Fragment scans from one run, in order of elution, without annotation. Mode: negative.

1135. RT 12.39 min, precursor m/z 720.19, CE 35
strong (>30%): 377.148 377.937
medium (5-30%): 621.931 674.053 300.086 242.261
weak (<5%): 463.057 421.075 444.972

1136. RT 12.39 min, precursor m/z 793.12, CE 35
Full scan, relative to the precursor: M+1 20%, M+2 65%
strong (>30%): 695.089 451.170 608.800
medium (5-30%): 352.860 634.871 733.102 656.896

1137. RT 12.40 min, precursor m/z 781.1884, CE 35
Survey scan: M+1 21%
strong (>30%): 763.564 708.501 632.628 626.221 558.058
medium (5-30%): 764.493 379.670 581.554 362.917 652.561 644.284 515.361 428.350 627.367 719.435

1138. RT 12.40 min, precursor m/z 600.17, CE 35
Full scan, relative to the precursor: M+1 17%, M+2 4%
strong (>30%): 581.259 308.226 290.275
medium (5-30%): 519.440 537.093 511.201 410.328 291.138 169.914 563.093 582.556 538.252
weak (<5%): 216.829 520.178 495.511

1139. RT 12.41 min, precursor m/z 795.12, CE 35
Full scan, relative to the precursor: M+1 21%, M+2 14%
strong (>30%): 452.000 452.983 462.159 624.198 451.129 751.394
medium (5-30%): 674.367 678.237 631.700 290.136 697.140 675.241 715.625 695.812 434.777 378.275
weak (<5%): 412.247 733.930

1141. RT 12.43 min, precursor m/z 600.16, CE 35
strong (>30%): 581.408 511.290 308.229
medium (5-30%): 290.327 519.251 555.505 582.313 257.137 537.089 494.276 522.074 437.142 185.945

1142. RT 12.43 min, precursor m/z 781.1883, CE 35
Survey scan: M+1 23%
strong (>30%): 708.195 763.615 764.665 506.311 653.453
medium (5-30%): 719.944 425.200 439.891 557.581 498.805 608.222 581.300 438.439 525.159
weak (<5%): 392.343

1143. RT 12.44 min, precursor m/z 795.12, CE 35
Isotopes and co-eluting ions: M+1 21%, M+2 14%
strong (>30%): 453.075 452.091 462.194 734.327
medium (5-30%): 290.080 451.318 583.634 434.004 307.967 597.124 751.433 787.985 596.289 341.336 706.299 777.626 259.277 697.954 674.727 291.212 696.286

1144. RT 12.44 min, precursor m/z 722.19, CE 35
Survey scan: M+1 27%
strong (>30%): 501.092 542.012 648.029 380.094 379.163 421.079
medium (5-30%): 468.803 385.128 685.720 377.064 607.603 300.347 586.033 462.054 602.058

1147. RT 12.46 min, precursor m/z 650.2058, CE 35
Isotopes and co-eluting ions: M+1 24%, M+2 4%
strong (>30%): 308.144
medium (5-30%): 613.825 552.198 553.925
weak (<5%): 533.435 590.468

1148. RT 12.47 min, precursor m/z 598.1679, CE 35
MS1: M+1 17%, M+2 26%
strong (>30%): 581.380 582.327 537.170
medium (5-30%): 519.097 401.394 564.224 511.265 539.836 563.283 445.084 464.214
weak (<5%): 409.900 520.762

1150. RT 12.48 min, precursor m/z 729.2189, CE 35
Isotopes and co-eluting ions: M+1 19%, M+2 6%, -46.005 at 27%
strong (>30%): 387.071 385.379 631.307 325.120 668.914 295.155
medium (5-30%): 289.125 685.996 597.722 284.223 613.187 627.665 612.131 708.108

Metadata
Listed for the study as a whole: food metagenome, blank sample
MS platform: LTQ-FT (Thermo Fisher Scientific)
Sample: organism: food metagenome; food: Liquid milk
Title: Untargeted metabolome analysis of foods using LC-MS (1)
